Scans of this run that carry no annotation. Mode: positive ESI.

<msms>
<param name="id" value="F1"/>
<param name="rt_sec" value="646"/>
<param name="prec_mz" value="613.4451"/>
<mz_array>123.9502 145.1040 170.0917 204.1013 226.1178 236.1261 251.1631 283.1618 287.1626 309.1582 311.2649 339.2516 357.2070 358.1985 359.1882 361.2336 374.2023 379.2249 383.2883 384.1200 385.2447 387.2524 388.2609 390.2762 409.1554 462.2341 526.4191 578.3969 596.3200 603.6421 610.4415 611.3806 611.4215 611.4547 611.9349 613.4453</mz_array>
<intensity_array>10 8 8 8 8 9 9 8 27 9 9 8 19 13 8 8 8 8 10 8 13 24 15 8 11 9 8 8 9 10 11 9 11 16 8 100</intensity_array>
</msms>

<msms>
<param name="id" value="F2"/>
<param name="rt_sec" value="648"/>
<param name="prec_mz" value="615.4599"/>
<mz_array>121.1042 122.0324 140.1087 149.1502 185.8931 191.1082 229.2113 267.9990 273.1668 287.1632 315.1897 317.1677 320.2802 340.2171 346.9570 359.2121 362.2263 386.2395 387.2494 388.2585 389.2201 389.2564 409.1602 425.2533 451.3418 463.8582 466.3605 517.3511 546.4664 551.3624 580.5156 606.1740 612.3243 613.4406 613.5287 615.4584</mz_array>
<intensity_array>10 5 5 5 5 5 5 5 7 13 5 5 6 7 5 11 5 7 15 7 5 8 5 5 5 5 5 11 6 5 5 5 5 100 5 84</intensity_array>
</msms>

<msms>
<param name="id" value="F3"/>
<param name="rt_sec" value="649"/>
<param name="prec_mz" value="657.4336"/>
<mz_array>263.1657 361.2337 362.2269 363.2455 364.2555 574.4207 589.4417 590.4477 590.5132 591.4916 592.4590 592.4967 593.4940</mz_array>
<intensity_array>5 25 5 7 7 5 100 61 5 39 12 16 6</intensity_array>
</msms>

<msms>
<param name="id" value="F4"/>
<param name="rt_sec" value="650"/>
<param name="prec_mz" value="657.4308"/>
<mz_array>361.2326 589.4401 590.4454 591.4517 591.4937 592.4545 592.4982</mz_array>
<intensity_array>11 100 40 12 18 6 9</intensity_array>
</msms>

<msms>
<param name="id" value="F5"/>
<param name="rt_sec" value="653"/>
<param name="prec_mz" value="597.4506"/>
<mz_array>106.9501 162.0893 176.0291 187.1524 188.0711 205.0858 225.1695 226.9480 229.1922 239.1604 254.1425 254.2789 278.1499 287.2279 314.2171 324.0617 324.2588 325.2092 340.1826 341.2070 342.0772 342.1501 342.2119 353.2450 367.1768 373.2328 515.2131 530.4006 532.3754 565.4024 592.4611 593.4516 593.5066 594.4655 595.4410 597.4464</mz_array>
<intensity_array>8 9 7 8 8 8 7 12 8 8 10 8 10 7 10 8 7 8 7 100 9 9 24 8 9 8 8 8 8 8 11 8 13 41 19 65</intensity_array>
</msms>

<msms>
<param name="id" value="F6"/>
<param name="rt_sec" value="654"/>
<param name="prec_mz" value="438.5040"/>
<mz_array>134.0961 187.2287 214.2541 215.2586 242.2940 243.2895 261.1415 296.8013 307.2917 328.2527 341.7665 370.1900 371.1617 371.2862 392.3909 402.9702 418.8649 419.3946 435.3420 436.3345 436.3715 438.4993</mz_array>
<intensity_array>6 5 6 5 5 5 8 5 5 4 6 6 11 9 5 4 5 6 4 8 4 100</intensity_array>
</msms>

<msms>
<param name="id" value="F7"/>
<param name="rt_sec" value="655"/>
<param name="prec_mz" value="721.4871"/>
<mz_array>119.9457 149.1228 173.1313 214.0951 221.1204 228.1900 229.9525 245.1556 273.1835 318.1489 319.1578 379.1853 380.1974 393.0403 415.1707 430.9067 447.9215 468.2860 489.3698 496.3038 526.5824 529.2849 554.3690 589.4408 590.4263 592.4515 625.8153 644.2814 665.8580 685.4359 717.4819 717.5411 717.6013 719.3137 719.5205 721.4797</mz_array>
<intensity_array>6 5 6 6 5 7 5 7 7 6 6 6 7 6 6 7 5 6 7 6 6 6 8 18 6 6 5 5 6 6 6 8 6 10 13 100</intensity_array>
</msms>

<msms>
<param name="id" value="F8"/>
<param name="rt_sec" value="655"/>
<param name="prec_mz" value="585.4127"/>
<mz_array>72.8875 95.0930 133.0982 149.1009 193.2037 211.1964 226.9440 233.1897 263.1594 303.2394 321.2303 323.2491 326.2473 327.2314 327.7157 340.1973 343.2260 357.1951 359.2174 361.2334 362.2356 375.2032 443.3128 444.0590 453.1852 480.7411 518.3893 582.3620 582.5049 583.4061 583.4581 585.4065</mz_array>
<intensity_array>4 4 7 4 5 5 8 4 22 7 7 5 4 6 4 4 4 6 5 100 10 8 4 5 4 4 5 6 4 8 11 70</intensity_array>
</msms>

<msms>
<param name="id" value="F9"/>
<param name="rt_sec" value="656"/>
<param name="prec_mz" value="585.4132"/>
<mz_array>133.1004 136.1195 151.1864 189.0227 223.0876 232.1097 241.1826 249.1461 263.1616 269.2316 275.2004 289.9132 290.1911 303.2451 311.0019 321.2365 322.2419 327.2294 347.2569 355.2213 356.2245 357.1950 357.2085 358.2171 359.2158 361.2341 375.2117 469.4380 483.0406 494.5555 502.8354 554.3800 582.6338 583.3849 583.4734 585.4126</mz_array>
<intensity_array>7 6 6 7 6 7 12 7 26 6 10 7 6 9 6 8 6 10 6 8 7 9 10 7 7 88 17 6 6 7 7 6 6 6 16 100</intensity_array>
</msms>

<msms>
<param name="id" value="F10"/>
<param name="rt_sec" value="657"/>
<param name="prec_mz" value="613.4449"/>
<mz_array>187.1398 190.8031 214.1457 215.1021 218.1014 223.1231 244.9015 258.1605 263.1214 273.1475 273.1740 279.9966 292.1683 296.1826 309.1802 355.1927 357.2057 359.2141 360.2480 361.2408 367.2379 372.0983 385.2379 386.2436 387.2495 388.2514 409.1622 483.1335 535.4732 541.8243 546.0204 569.0316 576.3785 604.4559 611.4278 613.4429</mz_array>
<intensity_array>4 4 4 5 5 4 5 5 5 8 7 5 5 5 6 4 5 5 4 11 5 5 27 9 10 6 5 5 4 5 5 6 5 5 11 100</intensity_array>
</msms>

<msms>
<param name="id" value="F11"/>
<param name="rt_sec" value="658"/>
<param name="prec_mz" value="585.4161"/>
<mz_array>133.0709 175.1492 177.1302 227.1671 229.1899 241.1855 249.1477 263.1632 274.2551 291.1588 298.3169 303.2320 321.2401 322.2476 327.2355 343.2186 343.2601 346.2200 355.2206 361.0059 361.2357 427.1396 431.8995 446.8673 463.3530 489.3242 491.3662 514.0330 515.3063 517.3865 519.4801 537.4785 549.5885 582.4672 583.4669 585.4108</mz_array>
<intensity_array>8 9 8 8 8 12 8 25 8 11 8 8 12 8 12 9 8 10 33 9 100 9 8 9 8 9 8 10 8 8 12 8 8 8 23 87</intensity_array>
</msms>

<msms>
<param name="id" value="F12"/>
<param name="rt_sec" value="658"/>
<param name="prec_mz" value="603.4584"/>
<mz_array>173.0876 191.0589 203.1534 207.1384 211.0870 230.1224 239.1788 246.1770 263.1293 263.1581 282.1922 291.1947 292.2030 293.1693 301.1733 343.3007 346.2385 347.2091 347.2465 351.2413 357.2456 362.2356 375.1977 379.2609 429.3389 458.1965 462.6763 484.8937 503.8546 543.4192 587.4243 600.4097 600.5207 600.6112 601.4421 603.4541</mz_array>
<intensity_array>8 7 9 8 9 7 8 7 12 7 8 8 7 7 8 7 7 8 8 10 7 7 7 7 8 8 8 8 7 8 7 8 11 7 100 68</intensity_array>
</msms>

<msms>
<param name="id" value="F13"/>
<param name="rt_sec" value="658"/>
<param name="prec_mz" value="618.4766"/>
<mz_array>177.0905 193.1194 216.9215 223.1327 247.1178 251.1733 251.1986 291.1826 300.0139 301.2079 303.0898 305.2488 327.2312 359.2112 361.2376 371.2496 381.3334 387.2551 389.2605 396.8909 420.0125 421.2310 459.3688 479.2480 479.3003 502.1138 527.0374 554.0158 584.8736 603.4266 615.4556 615.5451 615.6246 616.4636 616.8790 618.4816</mz_array>
<intensity_array>7 6 6 6 6 6 6 6 6 6 7 10 6 7 19 6 6 13 6 6 7 9 8 6 6 6 8 6 6 6 100 9 6 47 6 48</intensity_array>
</msms>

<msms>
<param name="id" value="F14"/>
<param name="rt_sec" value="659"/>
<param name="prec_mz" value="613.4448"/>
<mz_array>97.0676 109.0269 109.0519 125.0986 148.1213 159.0836 191.1824 193.1163 263.1577 268.8792 273.1791 288.1699 292.8044 299.2590 300.9622 339.1890 345.1722 359.2175 360.2250 361.2299 369.2367 383.2214 385.2265 386.2394 387.2507 388.2740 439.0422 459.9015 460.3967 463.4465 494.5647 536.2095 539.4218 577.4073 611.4380 613.4404</mz_array>
<intensity_array>6 5 6 5 5 6 5 6 13 5 21 10 6 5 6 6 6 13 6 11 6 6 15 13 17 7 5 6 6 6 9 6 6 6 21 100</intensity_array>
</msms>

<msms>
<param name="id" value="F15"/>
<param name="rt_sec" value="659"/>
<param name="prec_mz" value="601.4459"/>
<mz_array>95.0897 106.9217 109.0664 139.1115 158.1037 171.1167 193.0797 208.1218 212.8658 273.1878 277.1727 291.1909 301.1691 311.2584 335.1589 344.2226 347.2228 371.1953 371.2989 375.2223 375.2572 377.2271 386.3198 407.2777 410.2516 416.4586 428.3449 451.7813 497.4813 518.3323 568.2760 598.9189 599.2994 599.3521 599.4692 601.4415</mz_array>
<intensity_array>6 6 5 6 7 6 7 5 7 6 6 19 6 5 6 6 6 6 5 6 9 6 6 7 7 6 7 6 6 7 6 9 6 10 16 100</intensity_array>
</msms>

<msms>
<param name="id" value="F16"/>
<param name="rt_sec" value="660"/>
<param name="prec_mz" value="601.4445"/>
<mz_array>123.1208 155.0900 169.0965 171.0119 174.0732 191.1438 200.8617 213.1445 252.0883 257.1153 260.1880 263.1370 263.2403 264.1549 272.1393 291.1786 299.3105 310.1531 345.2386 347.2254 361.2314 362.9271 373.1993 375.2561 401.2833 405.4604 435.3632 446.3826 483.0450 489.7694 598.4221 598.5831 598.9088 599.4014 599.4776 601.4412</mz_array>
<intensity_array>8 10 8 9 8 8 10 9 7 8 8 8 8 8 10 10 8 8 7 14 10 9 8 8 9 8 8 8 8 9 14 8 8 16 15 100</intensity_array>
</msms>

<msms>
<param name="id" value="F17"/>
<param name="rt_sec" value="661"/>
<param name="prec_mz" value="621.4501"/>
<mz_array>165.1651 175.1119 193.0996 207.1380 220.8637 226.9537 251.1696 273.1755 275.1550 278.3002 285.1078 316.2248 317.2169 340.3394 341.2159 343.2357 344.2198 362.2340 364.2492 394.2142 396.1925 406.2622 413.2519 430.3736 451.4131 489.3290 490.3043 519.6559 522.6045 544.0305 555.5850 578.4692 617.4780 618.4764 619.4715 621.4459</mz_array>
<intensity_array>9 9 11 9 9 8 9 15 9 9 8 8 21 8 9 13 21 13 8 8 9 9 10 12 8 8 9 9 9 9 8 10 37 100 47 17</intensity_array>
</msms>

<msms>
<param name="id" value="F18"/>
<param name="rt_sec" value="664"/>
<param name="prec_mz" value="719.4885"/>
<mz_array>122.0938 191.9067 193.0747 193.1223 219.0602 226.9552 228.1606 253.0657 279.1889 344.8134 378.8997 382.2386 403.2318 404.0789 421.2783 447.8991 463.2587 464.2735 483.3206 491.2950 492.3005 505.4101 551.3336 557.2609 573.4144 574.4225 575.4240 591.3784 649.4412 653.4644 677.4216 697.5397 715.4220 716.3196 717.4906 717.5324</mz_array>
<intensity_array>24 26 25 25 24 35 23 33 40 23 27 23 33 28 30 37 62 30 24 100 55 25 28 23 43 25 25 27 34 24 24 23 34 31 52 63</intensity_array>
</msms>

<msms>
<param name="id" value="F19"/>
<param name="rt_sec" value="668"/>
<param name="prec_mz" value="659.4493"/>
<mz_array>249.1454 363.2506 364.2558 589.4402 591.4601 592.4628 593.4715 656.2632 656.4813 657.2647</mz_array>
<intensity_array>12 12 5 13 100 34 12 6 5 5</intensity_array>
</msms>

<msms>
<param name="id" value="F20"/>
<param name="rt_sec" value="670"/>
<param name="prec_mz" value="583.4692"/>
<mz_array>95.0531 106.9551 107.0478 163.0627 178.1096 211.1427 211.2025 212.0025 227.1590 227.1860 242.1166 244.1679 288.2332 289.1360 301.2228 305.2406 308.2337 312.9406 319.2318 321.2440 325.2086 327.2284 329.2336 330.3431 335.2081 341.1996 341.2621 355.2235 359.2215 503.3473 515.3804 544.2751 581.3764 581.4007 581.4186 583.4606</mz_array>
<intensity_array>16 18 18 17 17 17 20 18 21 16 16 20 18 19 31 17 21 17 26 26 20 23 18 18 23 17 26 66 84 17 18 23 43 24 24 100</intensity_array>
</msms>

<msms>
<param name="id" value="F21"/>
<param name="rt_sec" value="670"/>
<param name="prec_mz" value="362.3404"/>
<mz_array>128.0616 153.0553 158.9642 211.1514 211.8026 225.1626 226.9504 239.1558 250.9125 263.1320 309.2897 328.2015 331.0850 333.2142 360.2326 360.3457 362.3387</mz_array>
<intensity_array>12 7 19 7 7 10 23 7 8 8 7 8 8 9 15 9 100</intensity_array>
</msms>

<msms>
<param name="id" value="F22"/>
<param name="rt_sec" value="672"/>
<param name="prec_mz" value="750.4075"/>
<mz_array>116.0529 176.1597 193.1252 226.9545 227.9601 307.2030 341.1730 361.2283 384.4143 430.8976 446.6575 501.2096 505.7288 613.1035 617.4894 618.4725 628.3762 653.3220 667.0338 679.4402 680.4261 685.4982 687.4761 693.3512 694.3522 708.0257 708.5607 709.3796 709.5015 710.3893 711.3835 712.3857 746.9944 747.4168 747.4662 748.4761</mz_array>
<intensity_array>4 4 5 5 4 6 4 4 5 5 5 4 4 5 12 5 4 6 4 4 6 4 4 11 8 5 5 100 6 41 59 23 4 5 5 6</intensity_array>
</msms>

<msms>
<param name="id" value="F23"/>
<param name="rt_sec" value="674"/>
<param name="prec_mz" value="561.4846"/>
<mz_array>70.9838 115.0686 151.0816 179.1064 207.0926 207.1155 222.2268 223.1250 251.0692 253.7157 269.2354 303.1591 304.0087 310.2063 331.2287 335.9286 337.4113 348.7204 405.1848 425.2906 425.9886 446.0766 479.1783 481.2019 492.3770 493.3952 493.4816 495.3093 515.1932 519.2216 558.4462 558.5007 559.3931 559.4652 559.5649 561.4843</mz_array>
<intensity_array>4 4 6 4 4 5 5 5 5 4 5 5 4 5 4 5 6 5 5 5 4 5 6 4 5 4 4 5 4 5 7 5 9 7 5 100</intensity_array>
</msms>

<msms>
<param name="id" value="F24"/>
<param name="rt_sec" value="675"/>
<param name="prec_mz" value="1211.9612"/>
<mz_array>151.1280 243.9306 263.1505 328.7919 341.1762 361.1079 361.2360 362.2455 363.2289 471.2216 498.8928 587.4418 590.9200 591.4590 592.4370 592.4750 615.4576 616.4589 616.5184 617.2200 617.4756 618.4772 619.4830 620.4613 625.4502 641.4764 642.4270 643.4641 645.4016 646.5078 657.4626 685.3946 745.5146 758.3503 961.7056 1111.4644</mz_array>
<intensity_array>6 5 6 7 6 6 16 10 8 6 6 6 6 5 6 5 18 6 6 5 100 27 22 9 6 10 5 6 5 6 6 7 7 6 6 8</intensity_array>
</msms>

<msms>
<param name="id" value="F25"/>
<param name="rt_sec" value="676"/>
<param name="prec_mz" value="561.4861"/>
<mz_array>193.1140 197.1283 221.0211 223.1394 250.1557 276.1140 277.2097 283.0289 283.1695 301.2115 310.9396 314.2578 331.2181 334.2058 400.1531 405.2612 475.2571 476.3989 485.1702 492.3067 493.1859 494.3976 505.3392 513.7086 523.1613 526.3618 531.3826 535.3217 554.1427 558.3954 558.4503 558.4875 558.6118 559.3958 559.4671 561.4850</mz_array>
<intensity_array>3 3 3 3 3 3 3 4 3 3 3 3 3 3 3 3 3 3 5 3 4 3 3 3 3 3 4 3 3 3 3 5 3 11 11 100</intensity_array>
</msms>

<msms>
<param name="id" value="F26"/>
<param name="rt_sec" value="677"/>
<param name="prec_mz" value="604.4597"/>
<mz_array>107.0948 123.1123 149.1456 189.1820 236.0903 261.1238 265.1305 267.2191 275.1096 279.1566 322.7752 335.1961 337.1719 345.1647 346.2128 350.2350 351.2343 367.3144 376.2286 378.2657 378.2928 380.2191 392.2530 393.2755 397.1093 465.3604 469.3663 508.5854 522.6151 533.4124 583.4502 601.3727 601.4337 602.3664 602.4431 604.4669</mz_array>
<intensity_array>24 16 18 21 15 22 26 19 18 36 16 16 29 18 29 15 33 16 18 16 16 18 16 21 16 21 26 17 17 15 20 20 50 20 35 100</intensity_array>
</msms>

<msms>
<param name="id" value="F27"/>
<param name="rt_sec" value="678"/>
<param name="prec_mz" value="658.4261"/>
<mz_array>108.0214 133.0042 150.1191 281.2399 344.1083 353.1679 359.2026 360.1589 363.2502 370.6895 371.2530 382.2196 394.2329 396.2335 402.3210 420.6853 423.3674 430.2141 431.2110 432.2097 433.2133 456.8253 476.2937 489.2679 589.4274 591.4605 592.4519 598.2532 636.5530 654.4775 655.2742 655.4899 656.2609 656.4736 656.7201 658.4180</mz_array>
<intensity_array>3 3 3 4 3 4 5 3 3 3 3 3 12 3 3 4 3 50 9 17 6 3 3 3 5 12 6 3 3 3 6 4 6 4 3 100</intensity_array>
</msms>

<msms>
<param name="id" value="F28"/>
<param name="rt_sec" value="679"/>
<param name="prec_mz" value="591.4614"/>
<mz_array>126.1244 155.1047 161.1313 175.1117 184.8931 191.1655 211.0603 223.1363 237.7957 249.1443 254.9304 263.1537 281.3060 287.9136 315.1876 333.2079 335.2230 343.2184 359.2197 360.2224 361.2277 363.2478 364.2515 395.1469 408.8010 486.9935 492.3842 498.2664 572.4196 577.4512 579.6609 587.4323 588.4291 589.4384 589.7350 591.4562</mz_array>
<intensity_array>1 1 2 2 2 2 2 2 2 3 2 3 1 2 3 2 2 3 8 9 5 23 7 2 2 2 2 1 2 2 1 2 21 24 2 100</intensity_array>
</msms>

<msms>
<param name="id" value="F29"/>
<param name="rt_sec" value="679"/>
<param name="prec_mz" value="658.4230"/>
<mz_array>359.2231 394.2308 395.2350 430.2121 431.2161 432.2079 433.2090 571.7008 587.4345 588.4292 590.4570 591.4685 592.4703 593.4739 595.2526 606.3146 652.9855 655.4575 655.4926 656.4434 656.4969 656.5449 658.4169</mz_array>
<intensity_array>3 10 5 44 15 12 4 2 2 3 3 7 3 2 3 2 2 3 3 2 3 3 100</intensity_array>
</msms>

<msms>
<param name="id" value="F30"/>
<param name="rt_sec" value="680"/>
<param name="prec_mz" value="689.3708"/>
<mz_array>142.9520 324.0554 361.2316 363.2448 365.2268 367.2025 422.1513 433.2903 459.2001 460.2091 505.2121 519.2412 530.2848 549.4810 560.2802 561.2866 562.2836 617.4687 618.4732 619.4861 620.3090 620.4943 621.3080 622.3088 622.4543 629.3430 630.3514 631.3613 645.2986 661.3613 685.4438 686.4448 686.8054 687.4233 687.5134 689.3646</mz_array>
<intensity_array>4 4 4 8 4 5 3 4 4 4 3 4 3 4 4 5 4 16 10 11 5 9 9 4 5 12 5 4 4 5 5 14 5 4 27 100</intensity_array>
</msms>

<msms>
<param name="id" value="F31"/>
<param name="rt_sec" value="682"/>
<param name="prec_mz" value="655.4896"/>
<mz_array>124.0481 139.9910 158.9542 159.9712 179.1090 223.2099 226.9504 239.9959 244.8516 261.1783 277.1863 321.2000 332.8098 354.8159 367.2836 375.2252 385.4407 394.2415 395.2481 397.1922 403.2464 405.3530 406.3032 430.2114 431.2073 438.0259 467.3542 561.1113 588.4986 591.4662 620.4031 633.8951 652.4996 653.2979 653.4645 655.4891</mz_array>
<intensity_array>9 7 7 7 7 8 13 7 8 7 8 8 7 6 7 7 8 14 10 7 43 7 7 52 12 7 7 7 7 15 9 7 7 7 21 100</intensity_array>
</msms>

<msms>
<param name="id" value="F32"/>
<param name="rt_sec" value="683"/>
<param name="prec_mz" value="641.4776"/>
<mz_array>110.0499 127.1103 128.1401 200.0705 212.8983 218.0340 226.9505 231.1350 247.1336 253.1139 257.1543 273.1391 273.1786 303.0311 310.3538 321.6606 343.2282 345.2100 361.2407 367.2343 385.2307 386.2349 387.2493 389.2628 415.2867 437.1827 441.3648 472.1253 536.6163 590.0886 593.6231 627.4731 638.4308 639.4490 639.4893 641.4777</mz_array>
<intensity_array>8 8 8 8 7 7 10 8 12 7 7 8 7 7 8 8 12 7 10 7 11 19 9 17 8 9 7 8 10 8 8 7 11 17 12 100</intensity_array>
</msms>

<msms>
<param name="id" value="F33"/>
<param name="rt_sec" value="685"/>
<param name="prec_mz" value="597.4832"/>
<mz_array>143.1143 147.1181 158.9610 159.1166 226.9512 259.3259 275.2086 291.1861 297.2112 299.1908 301.2103 303.2415 313.1826 317.2071 326.1989 331.2578 333.2323 339.1948 341.1985 344.2381 345.1951 345.2469 355.2211 357.1480 367.2365 415.7693 483.2956 487.3688 492.5562 510.3893 519.4078 537.9494 579.4572 594.4521 595.4382 597.4849</mz_array>
<intensity_array>26 24 24 24 26 28 26 27 23 27 36 43 24 26 29 35 31 26 24 25 26 25 26 31 23 36 32 30 45 31 28 30 24 29 71 100</intensity_array>
</msms>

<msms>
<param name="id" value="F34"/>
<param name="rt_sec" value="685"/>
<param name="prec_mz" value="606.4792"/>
<mz_array>107.0886 147.1181 175.1519 188.0995 191.1030 203.1365 249.1557 263.1633 293.1392 317.2142 319.2236 325.2140 335.1997 346.6906 349.2374 351.2342 353.8009 355.2098 355.2624 361.2403 376.1281 377.2714 379.2029 389.1736 452.2858 470.7208 480.3294 508.5475 529.3475 538.2679 563.4201 565.9595 575.4638 603.4519 604.4560 606.4802</mz_array>
<intensity_array>13 10 11 13 10 11 11 19 11 13 10 16 12 10 9 25 10 10 13 15 10 21 10 10 10 15 11 9 11 11 9 10 11 74 48 100</intensity_array>
</msms>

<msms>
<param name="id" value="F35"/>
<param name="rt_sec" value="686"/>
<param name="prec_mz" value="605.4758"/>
<mz_array>69.9946 124.0416 189.0643 201.9950 257.1959 259.2010 278.2247 282.3162 289.1488 310.9678 313.2955 319.2274 325.2067 326.2134 327.2171 343.2214 347.2209 349.1780 351.2234 361.2368 363.2559 373.2384 374.2378 377.2654 423.1226 466.5161 504.4360 536.7317 563.2737 564.4237 574.1948 588.4461 601.4428 602.4523 603.4577 605.4754</mz_array>
<intensity_array>5 5 4 6 4 4 5 5 4 5 5 5 17 8 5 7 5 7 4 9 8 7 8 24 5 5 5 6 5 5 5 5 10 28 80 100</intensity_array>
</msms>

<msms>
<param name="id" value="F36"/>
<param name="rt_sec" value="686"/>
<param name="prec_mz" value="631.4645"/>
<mz_array>144.0779 159.1192 171.1087 197.1032 219.0461 226.9500 242.0694 256.1310 273.1942 274.1795 291.1625 305.1622 305.2209 344.2973 357.2046 358.1832 360.2314 366.1901 375.2123 385.2441 386.8059 407.2831 421.2456 428.2801 430.9012 512.2256 545.4211 561.3010 596.4147 627.4861 628.3959 628.4576 629.2906 629.4708 629.8399 631.4621</mz_array>
<intensity_array>18 15 15 13 13 13 15 13 16 14 13 13 15 13 14 14 15 13 16 26 13 14 15 13 17 13 16 14 14 17 36 31 24 74 14 100</intensity_array>
</msms>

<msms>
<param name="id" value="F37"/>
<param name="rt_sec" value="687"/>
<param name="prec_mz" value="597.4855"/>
<mz_array>126.0133 179.0879 182.8145 191.0973 205.0957 221.1573 226.9462 238.2512 284.1927 305.2178 312.2360 319.2309 327.2207 333.2401 343.2173 344.2272 345.1829 345.2470 362.9259 366.2396 373.2361 388.3928 413.9130 464.9613 465.3562 514.7918 531.4135 532.3834 573.4415 582.4076 593.4730 593.7008 595.3895 595.4361 595.6956 597.4856</mz_array>
<intensity_array>16 18 18 18 19 17 18 17 18 18 18 21 16 17 35 20 22 17 17 20 100 21 18 22 20 17 25 17 18 17 30 20 49 51 17 85</intensity_array>
</msms>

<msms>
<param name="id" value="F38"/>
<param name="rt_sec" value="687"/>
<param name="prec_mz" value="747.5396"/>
<mz_array>146.1518 157.1222 179.0614 192.1805 249.1686 256.2713 273.1797 293.1085 316.0601 353.2550 366.2171 385.3130 469.1294 478.4301 496.8128 513.3351 514.3904 517.4031 521.2964 648.1765 678.4524 682.4915 683.4596 684.4663 691.4584 709.3081 709.3746 710.3805 711.3806 736.3174 743.5497 744.5461 745.3755 745.5297 745.6355 747.5412</mz_array>
<intensity_array>2 3 2 2 2 3 3 2 3 2 2 4 2 3 3 3 3 3 2 2 2 3 3 3 3 3 9 4 4 3 3 7 4 3 3 100</intensity_array>
</msms>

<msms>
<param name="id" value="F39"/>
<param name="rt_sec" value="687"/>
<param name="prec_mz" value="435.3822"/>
<mz_array>132.9931 218.1165 295.0504 301.1869 305.1520 339.2129 371.1710 384.3130 387.7462 392.3866 432.3337 433.2869 433.3506 435.3804</mz_array>
<intensity_array>12 12 8 6 8 8 6 10 9 6 8 9 18 100</intensity_array>
</msms>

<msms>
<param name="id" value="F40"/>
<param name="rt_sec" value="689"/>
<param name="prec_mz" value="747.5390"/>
<mz_array>164.1467 201.1276 221.0804 226.9544 236.1362 243.1327 277.1767 291.1943 324.1462 355.2663 385.1989 385.2985 404.3203 409.1563 411.3620 412.3233 429.1909 451.3511 495.5534 565.4581 571.3798 591.4578 611.4837 613.0941 659.2128 677.4000 683.5490 698.6357 709.3765 710.3821 711.3713 729.5146 743.5392 743.9892 745.5140 747.5338</mz_array>
<intensity_array>8 7 9 8 8 7 9 17 8 8 8 8 7 11 8 7 7 8 8 9 8 8 7 11 7 9 8 10 18 8 11 8 18 7 9 100</intensity_array>
</msms>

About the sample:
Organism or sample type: Cyanobacteria
MS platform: maXis
Sample: method: maXis instrument
Dataset: Cyanobacterial collection Plate31
Tags: cyanobacteria
Repository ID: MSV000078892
